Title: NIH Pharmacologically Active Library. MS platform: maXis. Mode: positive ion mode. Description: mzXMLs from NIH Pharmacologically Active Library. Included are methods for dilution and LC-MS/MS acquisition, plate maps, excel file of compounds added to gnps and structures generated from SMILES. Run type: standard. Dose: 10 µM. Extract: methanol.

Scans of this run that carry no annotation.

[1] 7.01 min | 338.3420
224.1261:100.0
107.9638:47.8
121.0970:46.9
193.0980:46.0
62.9780:45.1
133.0988:39.8
136.1147:39.8
142.1196:39.8
211.1242:38.1
296.2007:38.1
150.0919:37.2
294.2104:37.2
97.0669:36.3
259.0351:36.3

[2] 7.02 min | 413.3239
413.3214:100.0
217.1044:14.1
188.9304:10.3
223.0856:8.7
388.7477:8.7
411.1682:8.7
383.2418:8.4
368.2151:7.9
97.1120:7.7
134.0580:7.7
197.1097:7.5
288.0975:7.5
395.1234:7.5
174.9060:7.3

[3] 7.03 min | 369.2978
283.1924:100.0
208.1098:96.0
255.9274:94.0
193.9341:90.0
194.0811:88.0
329.2544:86.0
133.0987:80.0
143.0726:80.0
184.8841:78.0
289.1758:78.0
143.9715:76.0
182.0855:76.0
256.1503:74.0
324.2139:74.0

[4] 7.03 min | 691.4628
691.4550:100.0
245.1315:26.0
416.7607:22.8
371.2310:21.4
218.9165:20.9
285.8178:20.9
392.0276:20.9
469.7210:20.9
689.5046:20.9
476.9787:20.5
628.3980:20.5
507.0545:20.0
275.0852:18.6
271.2101:18.1

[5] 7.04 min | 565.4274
563.3796:100.0
268.9825:30.8
296.8964:30.3
401.1800:28.1
226.9502:27.0
445.3827:26.5
343.2544:26.0
119.0837:24.9
496.3726:24.9
524.3156:24.9
545.3738:24.9
562.3774:23.8
325.2792:23.2
517.2977:21.6

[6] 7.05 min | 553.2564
553.2546:100.0
419.1721:16.5
551.3586:14.4
419.2119:11.7
420.1907:10.8
249.0049:9.3
135.0763:8.9
239.9273:8.4
306.8212:8.1
270.9253:8.0
380.9851:7.7
363.2291:7.4
109.1002:7.1
126.1559:7.1

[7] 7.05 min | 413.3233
413.3190:100.0
371.2390:37.3
352.3937:32.0
308.2453:29.4
411.3380:28.8
135.1133:27.4
204.9036:27.4
210.1075:27.4
147.1125:26.8
370.9016:26.1
394.2340:24.8
411.2977:24.8
144.9957:24.2
143.0703:23.5

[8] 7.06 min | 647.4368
647.4272:100.0
549.3651:23.9
86.9370:21.6
473.3217:20.5
645.4167:20.5
107.0743:18.5
179.9887:18.2
604.4471:18.2
394.2893:17.8
644.5978:17.8
121.0095:17.4
292.8976:17.0
466.3669:17.0
645.4926:16.2

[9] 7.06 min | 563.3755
563.3801:100.0
184.8896:55.6
152.1301:49.5
526.4420:48.5
560.1145:44.4
109.1002:43.4
257.2571:42.4
416.1965:42.4
427.2117:42.4
155.0507:41.4
477.0704:41.4
561.3909:40.4
468.3764:39.4
409.2496:38.4

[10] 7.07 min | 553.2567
553.2507:100.0
419.1764:26.1
551.3433:16.9
117.9562:15.7
134.0696:13.6
289.1862:12.7
332.1177:11.8
415.1576:11.8
551.6201:11.8
201.0076:11.3
412.2832:11.3
495.1898:11.1
73.0858:10.6
204.1124:10.4

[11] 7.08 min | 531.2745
119.0825:100.0
104.9991:76.0
273.1050:62.8
230.1389:52.0
529.4409:51.2
219.1111:45.7
139.0352:45.0
197.1434:41.9
175.1062:40.3
333.1886:39.5
160.9575:37.2
241.2394:35.7
106.9940:33.3
161.1293:33.3

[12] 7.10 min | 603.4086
603.4052:100.0
518.3669:18.2
516.7865:17.1
564.4328:16.4
345.1896:16.0
284.7993:14.9
374.3042:14.9
300.0843:14.5
565.3600:14.5
565.4392:13.8
563.4229:13.4
283.2395:13.0
390.0205:12.6
397.2034:12.6

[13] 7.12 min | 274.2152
274.2118:100.0
184.1122:40.3
258.1841:39.4
192.8796:27.0
199.0623:25.2
148.1160:23.4
244.1743:23.4
106.0593:22.1
236.0492:22.1
241.1003:21.7
256.1823:21.7
229.1946:21.2
185.1194:20.8
259.1847:19.9

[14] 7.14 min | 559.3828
559.3847:100.0
233.1440:33.0
308.8712:23.9
371.2416:23.9
466.3627:23.4
121.0971:22.9
475.7541:21.1
347.7090:20.2
349.1320:20.2
255.1513:19.7
336.0760:18.3
314.0065:17.4
261.1474:17.0
180.8680:16.1

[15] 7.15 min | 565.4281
563.3788:100.0
523.4004:32.2
184.8843:28.7
338.2213:28.7
321.2429:27.5
129.0111:26.9
117.0896:25.1
368.1238:25.1
436.1608:25.1
231.1273:24.6
273.2531:24.6
99.9771:24.0
303.1298:24.0
176.0372:23.4

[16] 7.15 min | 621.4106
621.4188:100.0
554.3964:30.9
158.9663:29.1
217.1856:27.9
173.1364:26.7
291.8868:26.7
491.3262:26.7
538.6322:26.0
191.8693:25.5
314.1864:25.5
536.3111:25.5
313.1800:23.6
561.4155:23.0
561.4532:23.0

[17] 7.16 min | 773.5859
219.1747:100.0
773.5836:51.4
554.4135:37.3
771.5524:34.6
771.6389:30.3
466.7281:26.5
93.0674:26.0
388.8502:26.0
511.3623:26.0
226.9493:25.4
332.9162:24.9
238.0043:23.8
107.0455:23.2
117.0918:22.7

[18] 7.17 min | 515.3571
515.3552:100.0
323.1473:21.1
259.1218:20.7
245.0134:20.0
513.4286:20.0
295.2050:19.6
213.0026:18.9
250.1779:16.8
113.1031:16.4
145.0916:16.4
108.0860:15.7
273.1808:15.7
356.1921:15.7
247.1710:15.4

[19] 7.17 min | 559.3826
559.3843:100.0
147.1198:51.7
102.0918:43.2
278.2307:41.5
290.9729:39.0
557.8654:39.0
171.1362:38.1
202.1070:38.1
412.8495:38.1
539.3949:37.3
129.9829:36.5
156.1010:34.7
274.2148:34.7
286.1616:34.7

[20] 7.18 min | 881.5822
881.5844:100.0
689.9973:53.9
407.2150:46.1
235.1146:45.0
264.2024:45.0
358.1225:45.0
466.7370:45.0
512.4118:45.0
381.2344:42.8
527.4795:42.8
711.9824:42.8
267.1319:41.7
674.1430:40.6
711.4354:40.6

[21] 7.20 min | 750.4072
709.3776:100.0
711.3650:95.1
710.3785:38.9
712.3840:26.9
693.3558:18.9
168.1419:16.7
451.0340:15.9
241.0726:14.2
445.7614:14.0
685.4351:13.7
159.8207:13.4
493.3225:13.1
553.3753:13.1
593.3901:13.1

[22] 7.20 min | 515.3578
270.1626:100.0
443.1681:94.9
428.3151:91.4
272.1652:88.0
48.9284:82.8
149.1304:82.8
376.2104:81.0
243.1600:79.3
500.2832:79.3
358.1412:77.6
469.3506:77.6
513.2591:74.1
263.1229:70.7
211.1388:69.0

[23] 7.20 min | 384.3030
164.1171:100.0
165.1227:77.3
160.0775:46.5
121.0883:27.8
254.1381:26.8
164.1517:25.8
149.0599:24.7
185.0792:24.7
103.0533:23.2
129.9897:23.2
132.0721:22.7
117.0616:22.2
137.1291:22.2
322.1818:22.2

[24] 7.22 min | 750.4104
709.3832:100.0
711.3766:52.8
693.3395:33.8
712.3815:30.6
710.3812:26.8
694.3415:20.2
678.9263:13.4
582.8337:12.5
351.0760:12.0
287.8745:11.3
508.7641:10.9
696.3409:10.9
155.0706:10.7
292.2202:10.4

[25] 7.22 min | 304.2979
212.2342:100.0
213.2379:42.8
162.9053:41.9
213.1623:41.9
177.1190:40.0
248.1607:39.0
137.9367:38.1
302.2952:35.2
217.8813:34.3
175.0246:30.5
272.1224:30.5
168.9869:28.6
247.1959:24.8
221.1044:22.9

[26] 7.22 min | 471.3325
177.0051:100.0
324.1354:96.2
359.4419:90.4
359.6797:86.6
218.0988:84.6
469.4411:82.7
201.1742:80.7
149.1279:78.9
198.0779:78.9
469.3807:78.9
156.0561:76.9
343.1695:76.9
351.1208:76.9
161.0939:75.0

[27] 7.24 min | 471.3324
471.3298:100.0
178.8423:27.5
164.1091:25.2
429.2093:23.4
283.8898:22.5
242.2080:22.1
345.0751:20.7
119.0816:19.8
231.2029:19.8
249.1053:18.9
354.1744:18.5
265.0279:17.6
129.9805:16.7
240.1802:16.7

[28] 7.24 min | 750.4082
709.3835:100.0
711.3829:71.4
710.3788:45.8
712.3734:26.8
693.3423:19.9
487.1950:19.3
502.7614:18.2
105.0328:16.1
313.1795:15.5
563.5065:15.2
269.2831:14.9
109.0981:14.6
525.1959:14.0
254.0555:13.7

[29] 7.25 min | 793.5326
202.0050:100.0
277.1029:89.9
640.9141:88.1
109.1043:84.8
418.2984:83.1
507.1894:83.1
226.9518:78.0
226.1524:74.6
321.1393:74.6
462.0998:74.6
191.0733:72.9
579.1873:72.9
247.8880:71.2
309.2385:67.8

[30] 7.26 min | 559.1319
559.1315:100.0
557.4371:29.7
184.8944:28.7
226.0505:28.2
301.0608:27.7
160.0849:26.2
288.0195:25.7
264.1924:24.3
313.1815:24.3
359.0644:23.3
223.0590:22.8
211.0461:21.8
225.0548:21.8
302.0543:21.8

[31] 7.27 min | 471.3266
175.1483:100.0
140.9639:98.1
109.0939:96.2
311.2964:92.3
173.1311:86.5
107.9700:82.7
239.1663:82.7
99.0775:80.8
391.3187:80.8
444.0313:80.8
273.0950:76.9
240.1893:75.0
282.2053:75.0
395.3609:75.0

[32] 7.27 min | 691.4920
691.4840:100.0
313.1732:75.2
179.1032:46.8
689.5679:44.9
254.1823:41.3
314.1685:41.3
522.2759:41.3
553.3655:41.3
539.0338:40.4
651.5697:39.5
272.8089:38.5
158.9561:37.6
455.3980:36.7
346.7816:35.8

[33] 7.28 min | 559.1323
559.1251:100.0
301.0565:81.0
519.3548:60.4
557.4634:51.2
132.0789:47.9
130.9558:43.0
517.3931:43.0
394.1944:41.3
224.0887:40.5
117.0616:39.7
250.1229:39.7
271.2693:39.7
427.3679:39.7
248.1763:38.8

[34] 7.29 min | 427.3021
427.3012:100.0
309.2524:56.3
121.0992:50.0
109.1043:49.1
424.3982:44.6
327.3000:41.8
410.2769:40.0
175.1378:39.1
230.8731:38.2
184.8869:36.4
259.0928:36.4
409.3588:35.4
385.2240:34.5
176.0953:33.6

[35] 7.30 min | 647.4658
647.4641:100.0
563.3741:23.4
527.2962:22.9
278.2205:22.0
628.3785:19.8
158.9487:19.4
252.8577:19.4
117.0853:18.9
226.9433:18.9
607.4837:18.9
536.3201:18.1
185.1116:17.6
609.4807:17.6
128.9500:16.3

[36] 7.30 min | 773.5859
219.1745:100.0
773.5862:66.7
50.0654:42.6
407.2869:32.7
518.3896:32.1
124.1186:30.9
229.0832:30.9
277.2022:30.2
553.3854:29.0
163.1111:28.4
248.1324:27.1
362.9142:27.1
509.3257:25.9
247.1113:25.3

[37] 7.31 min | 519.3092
519.3130:100.0
517.3550:34.9
209.1393:31.6
137.1314:22.8
171.1101:22.3
461.2575:22.3
480.3324:22.3
95.0868:21.9
481.3755:20.9
368.7811:20.5
343.3065:19.5
399.2254:18.1
208.1047:17.7
246.1394:17.7

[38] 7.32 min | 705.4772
702.4150:100.0
606.9015:95.2
701.4626:88.7
208.0727:74.2
414.1648:72.6
184.8843:71.0
159.1345:69.3
200.8553:69.3
702.4703:69.3
313.1712:67.7
393.3533:66.1
401.8345:66.1
553.4316:66.1
242.0471:64.5

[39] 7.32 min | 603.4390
603.4395:100.0
307.2014:25.8
565.4172:25.8
132.0538:24.5
284.8465:21.5
425.2477:21.5
149.1401:20.6
531.5374:19.7
292.1488:18.9
544.4685:18.5
104.9920:18.0
356.0613:18.0
565.4536:18.0
600.4852:18.0

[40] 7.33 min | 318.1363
141.0208:100.0
143.0139:59.4
178.1232:52.0
114.0097:44.6
109.1106:37.1
134.1089:35.4
120.0807:30.3
116.0088:28.0
161.0990:26.9
258.1839:26.9
123.0720:24.6
172.1192:24.0
316.1193:24.0
212.9561:22.9

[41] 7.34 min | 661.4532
661.4457:100.0
184.8830:29.0
551.3386:25.3
384.1469:23.7
369.8101:18.7
227.2254:18.0
440.3193:17.3
438.3085:16.3
629.7468:15.7
107.9681:14.7
300.1604:14.7
558.3732:14.7
381.1800:14.3
184.9764:13.7

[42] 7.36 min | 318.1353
141.0210:100.0
114.0093:43.8
116.0053:29.2
161.0931:26.5
133.0994:23.5
178.1233:21.6
143.0164:17.6
143.0777:14.9
142.0212:11.2
108.0826:8.3
121.1060:8.2
123.9968:7.6
120.0808:6.6
120.9220:6.6

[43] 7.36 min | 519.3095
519.3073:100.0
243.1254:31.7
517.3491:18.1
324.8026:13.6
230.1271:13.4
184.8935:13.1
464.2594:11.5
165.1769:10.9
407.3317:10.2
517.3212:10.0
169.1450:9.7
356.3471:9.7
463.2607:9.3
493.4070:9.3

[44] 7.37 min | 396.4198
173.0083:100.0
214.2304:70.8
232.0211:68.6
176.9832:66.3
158.9715:65.2
175.0068:64.1
158.9952:62.9
120.0765:61.8
128.9683:58.4
205.1604:58.4
142.9950:55.1
191.1808:55.1
313.1609:55.1
148.9580:54.0

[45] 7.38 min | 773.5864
219.1726:100.0
773.5829:85.1
771.5692:30.8
163.1093:17.8
161.1319:14.6
511.3517:14.1
513.3810:13.1
716.5173:10.5
249.1276:10.2
509.3404:9.5
715.4945:9.5
423.2799:9.1
155.0720:8.3
160.8894:8.2

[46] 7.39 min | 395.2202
140.9925:100.0
184.9854:79.7
116.9738:74.8
185.0104:65.9
154.9872:65.0
128.9795:62.6
340.3515:62.6
156.9825:58.5
158.9933:58.5
153.0288:53.7
98.9587:48.8
217.2004:47.1
351.2328:44.7
200.9909:43.9

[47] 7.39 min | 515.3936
515.3890:100.0
191.1807:65.2
257.2413:60.9
239.2390:51.5
111.1247:42.7
47.9049:42.0
258.2799:42.0
109.0993:40.6
275.2474:40.6
177.1641:39.1
215.8736:39.1
110.1151:38.4
107.0868:37.0
301.0542:37.0

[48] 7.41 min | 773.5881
219.1714:100.0
773.5864:58.4
496.2921:24.8
771.5721:16.9
204.1494:16.7
220.1765:14.7
203.1402:13.1
511.3490:10.5
771.0288:10.5
771.4742:10.5
305.1953:10.1
303.1818:9.2
156.9476:9.1
171.9182:9.1

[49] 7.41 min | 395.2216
340.3598:100.0
155.0334:72.9
128.0769:69.1
174.9973:69.1
191.0080:69.1
117.9765:65.4
393.2167:65.4
165.0872:62.9
215.0263:62.9
315.8044:62.9
153.0202:61.7
222.1119:60.5
114.0895:58.0
133.0093:58.0

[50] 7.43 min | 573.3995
573.3942:100.0
535.3861:22.8
419.1093:17.3
473.4087:17.3
489.3213:17.3
522.2994:16.6
258.8497:15.6
482.5119:15.6
168.1395:15.2
185.1037:15.2
570.8402:15.2
531.3514:14.9
531.4826:14.9
180.1305:14.5

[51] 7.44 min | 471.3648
250.0601:100.0
471.3619:94.1
306.1306:58.0
362.1941:58.0
469.3529:55.5
118.0696:46.2
221.1490:43.7
368.3266:42.8
95.0810:39.5
117.9939:38.6
123.0875:38.6
184.1112:38.6
269.8749:38.6
146.0523:37.0

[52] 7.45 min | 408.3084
164.1015:100.0
250.1767:97.4
140.9972:56.6
178.1170:51.3
222.1149:51.3
206.9231:47.8
220.1673:47.8
210.1249:46.0
222.0229:46.0
150.0872:45.1
158.8710:42.5
161.1319:42.5
214.1166:42.5
391.1970:42.5

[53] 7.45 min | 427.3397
427.3410:100.0
414.2823:29.0
280.2196:26.6
156.9551:26.1
162.9358:25.6
424.3288:25.6
156.0786:24.6
207.1722:23.2
123.0764:22.7
171.1049:21.7
311.1527:21.3
245.2440:20.8
274.8117:20.8
164.1168:19.3

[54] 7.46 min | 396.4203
396.4149:100.0
130.1549:21.6
173.1313:20.9
340.3562:18.4
155.0384:13.4
340.3809:13.2
107.0868:11.9
185.1118:11.7
394.3369:11.7
328.3634:11.2
376.2375:11.2
105.0349:10.9
319.8461:10.9
156.9750:10.7

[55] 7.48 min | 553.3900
237.0168:100.0
117.9572:95.8
551.3387:68.4
551.4157:66.3
237.9432:62.1
551.4551:60.0
163.1469:56.8
529.3785:55.8
550.4673:55.8
369.2077:54.7
136.1125:53.7
145.0965:53.7
340.3150:50.5
177.9705:48.4

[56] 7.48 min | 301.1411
230.1543:100.0
186.1110:48.5
196.1165:44.0
231.1567:41.8
287.1187:39.6
247.1899:38.8
254.1573:36.6
212.2452:35.8
91.0717:35.1
186.8953:32.1
299.1958:32.1
227.8620:31.3
246.2270:31.3
272.1523:31.3

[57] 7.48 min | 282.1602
226.0947:100.0
266.1264:28.3
107.0470:26.7
120.0550:26.2
183.0695:23.3
167.0752:22.4
282.1642:21.9
239.1069:18.8
280.0999:18.3
181.0747:13.6
201.0389:13.6
120.0001:13.1
148.0823:13.1
155.0831:13.1

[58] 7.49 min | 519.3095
519.3138:100.0
517.4798:85.7
150.1092:74.7
517.3602:72.5
243.1358:71.4
110.1026:61.5
309.8202:57.1
293.7911:56.1
305.1642:54.9
112.1273:52.7
315.1117:50.5
403.2125:50.5
159.1145:49.4
429.0036:49.4

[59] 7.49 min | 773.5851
773.5853:100.0
219.1750:50.6
455.2756:27.6
771.4569:24.5
771.4924:23.0
454.2824:22.6
188.1164:21.1
127.1439:20.3
621.7659:19.5
222.1832:19.2
177.0477:18.8
695.9078:18.8
607.4022:18.0
130.0828:17.6

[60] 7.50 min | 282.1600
226.0965:100.0
282.1614:52.9
183.0672:34.1
120.0887:24.3
123.0788:21.0
181.0799:20.6
120.0550:20.3
185.1176:19.5
108.0569:19.3
154.0624:19.3
182.0956:18.4
105.0662:17.3
133.0570:16.6
223.1185:16.1

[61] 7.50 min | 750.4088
709.3826:100.0
711.3723:54.7
712.3723:39.0
710.3843:38.8
693.3442:25.4
368.3606:17.9
694.3499:17.2
747.5020:13.4
653.3246:12.9
695.3350:11.6
631.4058:11.4
249.1745:11.0
711.0607:11.0
357.1699:10.8

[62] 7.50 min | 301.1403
246.1820:100.0
117.9592:26.4
214.1485:22.3
230.1501:22.3
122.0979:21.4
184.8220:21.4
212.2481:20.9
242.0346:20.9
247.1834:20.9
197.1170:20.5
198.1139:20.5
213.1390:20.5
102.1219:20.0
168.0722:19.5

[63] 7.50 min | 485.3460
485.3406:100.0
169.9793:17.9
97.1042:16.5
312.2982:16.5
246.1892:15.6
338.2139:15.6
171.1126:14.7
483.3424:14.7
483.2675:14.2
304.1775:13.9
267.2749:13.6
483.4256:13.6
253.1870:13.3
108.0776:13.0

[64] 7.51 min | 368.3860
368.3814:100.0
184.8896:36.5
318.7433:26.2
45.9496:22.5
158.1542:21.7
109.0981:20.1
130.1573:20.1
230.7703:18.4
312.3284:18.4
359.7475:18.4
180.9835:18.0
268.1542:18.0
321.3177:18.0
171.1699:17.6

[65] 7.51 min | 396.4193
396.4142:100.0
284.0240:53.4
134.1019:39.0
133.1011:38.4
252.9875:34.9
330.1075:34.9
220.1140:32.2
139.9873:31.5
99.0597:30.8
112.8851:30.1
98.9606:29.4
130.1599:29.4
240.1339:29.4
310.1457:28.8

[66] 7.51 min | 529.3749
529.3713:100.0
527.4256:46.0
313.8759:40.1
143.0489:37.2
193.1562:33.6
246.2361:32.1
481.4714:32.1
157.0622:31.4
226.9493:31.4
368.7121:30.7
119.0795:29.9
201.1656:29.9
389.2937:29.9
159.9792:29.2

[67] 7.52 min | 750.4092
709.3818:100.0
711.3787:41.3
710.3795:28.4
693.3500:24.1
695.3463:20.5
712.3768:18.7
694.3670:14.0
677.3089:11.2
449.8298:9.6
382.3658:9.1
561.9058:8.9
101.0626:8.7
186.0688:8.6
232.0480:8.6

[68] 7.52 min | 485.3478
485.3459:100.0
483.3747:30.9
107.0826:26.0
165.1638:25.5
184.8826:22.5
483.2723:22.5
116.0752:22.1
215.1049:22.1
299.8051:22.1
215.0699:21.6
275.0788:21.6
483.4241:21.1
207.9406:20.1
434.2257:20.1

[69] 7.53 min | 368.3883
368.3838:100.0
142.1219:31.5
279.7165:29.8
256.2620:29.3
116.9948:28.7
147.1148:28.7
350.6546:26.5
109.1002:25.4
130.1604:24.3
144.0815:24.3
327.0552:23.8
342.0682:23.8
121.0992:21.0
176.1509:21.0

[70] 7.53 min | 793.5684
793.5594:100.0
247.1646:20.2
412.1093:19.8
265.1672:19.5
357.2112:19.1
739.1684:17.9
569.2950:17.6
227.1892:16.4
471.3015:16.4
427.4996:16.0
455.1731:16.0
266.0820:15.6
790.5920:15.6
440.0225:15.3

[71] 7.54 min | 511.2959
511.2956:100.0
275.1161:21.7
229.1570:20.6
230.1511:16.1
202.1466:15.8
509.3771:15.8
223.1246:15.2
249.1653:13.8
109.0982:13.0
325.1433:13.0
350.2004:13.0
161.1319:12.7
505.3715:12.7
285.1659:12.4

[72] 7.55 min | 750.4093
709.3757:100.0
711.3843:52.6
710.3788:44.9
712.3726:34.9
693.3548:29.3
695.3464:19.2
694.3513:14.6
653.3181:12.5
655.3220:11.5
105.0737:10.3
521.2241:10.3
311.1633:9.7
273.1085:8.9
487.1662:8.7

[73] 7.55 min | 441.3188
441.3158:100.0
95.0849:14.7
162.0884:13.9
193.1563:13.7
252.0009:13.7
214.1458:13.4
352.6787:12.4
220.8708:11.6
127.1079:11.4
177.1615:11.1
205.1660:11.1
304.8651:11.1
315.1510:11.1
361.1990:10.9

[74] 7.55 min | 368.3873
368.3861:100.0
312.2808:24.2
159.1522:22.3
313.3287:21.4
274.8282:20.9
150.0897:20.5
166.1631:20.0
255.1514:20.0
257.2573:20.0
266.1439:19.5
340.1790:19.5
87.0856:19.1
130.1568:19.1
145.0965:19.1

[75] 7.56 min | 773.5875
773.5836:100.0
219.1697:46.9
220.1737:23.6
771.5600:19.3
770.5185:18.3
155.9344:17.1
114.1406:15.2
133.0805:15.2
621.4282:14.6
180.9970:14.3
402.8168:14.0
115.0653:13.7
164.1067:13.7
251.0949:13.7

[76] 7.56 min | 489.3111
321.1263:100.0
265.0638:90.1
377.1864:72.9
486.3977:47.5
153.0202:41.4
378.1912:39.5
97.0984:36.4
209.2344:36.4
218.1989:34.6
226.1376:32.7
257.1679:31.5
265.1415:30.9
341.3217:30.2
94.0880:29.0

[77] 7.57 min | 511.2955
511.2898:100.0
275.1127:67.9
229.1568:30.8
265.0863:28.1
121.0611:27.1
241.1035:26.7
247.1709:26.2
509.3694:26.2
162.0351:25.8
170.9695:25.8
508.5442:24.0
434.1015:23.5
122.0913:22.6
192.8355:21.7

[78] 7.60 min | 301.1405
286.2150:100.0
246.1893:73.8
254.1603:49.2
287.2211:43.8
244.1699:43.1
280.9564:42.3
129.0699:39.2
272.2000:38.5
181.0960:36.9
213.1362:36.9
184.1174:36.2
91.0602:35.4
201.1093:33.1
146.0642:32.3

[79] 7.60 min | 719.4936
719.4898:100.0
102.0958:11.6
173.1103:10.8
575.2758:10.6
717.4949:10.6
325.2796:10.4
293.1430:10.2
185.1009:9.8
152.0639:9.6
188.9498:9.1
223.1216:8.9
262.0520:8.9
384.7244:8.9
677.4957:8.9

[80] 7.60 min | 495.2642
495.2617:100.0
441.2112:75.6
251.0439:59.0
383.3592:51.2
493.4375:49.6
493.4728:46.5
188.1026:41.7
289.1032:41.7
99.1152:40.9
326.9834:40.2
455.2922:38.6
441.1549:37.0
231.2181:36.2
440.2315:36.2

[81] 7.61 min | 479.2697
479.2655:100.0
251.0452:4.4
309.1047:3.6
252.0482:3.5
308.1184:3.3
171.2116:2.7
449.2307:2.5
148.8655:2.5
252.0955:2.3
346.8633:2.2
368.1123:2.2
144.8327:2.1
364.1819:2.1
262.1551:2.1

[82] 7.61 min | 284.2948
284.2930:100.0
184.1143:17.2
129.9828:11.3
224.1409:10.7
182.0937:10.5
171.1126:10.3
162.8748:10.1
184.0732:10.1
170.0940:9.7
196.1107:9.7
185.1143:9.5
186.1231:9.3
282.2315:9.3
269.0872:8.9

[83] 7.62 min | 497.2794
497.2754:100.0
253.0603:31.8
442.2109:23.9
495.2664:23.9
441.2143:21.8
268.0890:19.4
443.2095:19.0
241.2394:18.3
358.1637:18.3
158.9587:17.7
386.1370:17.7
435.1221:17.7
440.9416:17.7
365.1359:17.3

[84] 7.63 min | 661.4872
661.4774:100.0
519.2499:55.9
117.0939:41.3
497.2686:23.6
219.1759:23.2
266.1697:23.2
187.1047:22.4
244.2070:21.3
659.4614:21.3
581.5273:20.5
174.1383:19.3
226.9670:19.3
329.0922:19.3
412.1094:18.9

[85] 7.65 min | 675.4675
675.4659:100.0
633.5027:25.4
525.4556:21.0
143.0917:20.3
258.1868:17.4
164.1141:16.3
258.9325:16.3
305.0941:16.3
673.4240:16.3
575.3516:15.6
303.1919:15.2
663.5023:15.2
447.2877:14.9
335.1787:14.5

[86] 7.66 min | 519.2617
519.2579:100.0
251.0396:9.2
307.1073:6.4
503.2504:5.8
480.3098:5.5
517.3707:5.1
191.1116:4.6
184.8895:4.4
347.2151:4.3
227.0567:4.1
516.3564:4.1
167.0440:4.0
108.9006:4.0
135.0022:3.8

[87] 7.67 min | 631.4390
631.4407:100.0
247.2175:20.1
232.0782:17.4
603.1699:16.8
588.4492:16.2
591.4668:16.2
223.9664:15.6
399.2646:15.6
475.2067:15.6
227.0150:15.2
585.4424:14.3
629.8456:14.3
263.0966:14.0
519.2473:14.0

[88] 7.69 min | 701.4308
645.3647:100.0
646.3656:72.6
699.4901:59.4
122.0912:37.7
647.3646:35.4
617.3885:33.7
288.2965:32.0
497.2683:32.0
481.2353:31.4
587.3010:31.4
257.0910:30.9
589.3044:30.9
207.0145:30.3
228.1433:30.3

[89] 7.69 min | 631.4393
631.4368:100.0
519.2550:25.2
458.3506:21.4
191.0016:20.6
295.1602:19.8
629.3416:19.8
225.0488:19.5
598.3600:18.7
281.0378:17.9
595.0052:17.9
356.0690:17.2
376.3182:17.2
160.1025:16.4
280.1393:16.4

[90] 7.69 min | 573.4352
571.4678:100.0
570.3774:47.5
388.2339:42.6
203.1749:41.0
177.1136:40.2
566.0652:40.2
515.1678:38.5
571.5013:38.5
242.8526:37.7
262.8483:37.7
438.0122:36.9
561.2453:36.9
323.3580:36.1
527.8675:36.1

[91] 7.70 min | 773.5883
219.1726:100.0
773.5770:65.6
519.2574:25.2
250.1776:19.2
304.0937:19.2
201.1655:18.9
235.1143:18.2
159.0616:17.9
520.2640:17.9
249.1335:17.6
110.9080:17.2
276.1659:17.2
158.8959:16.9
368.1389:16.9
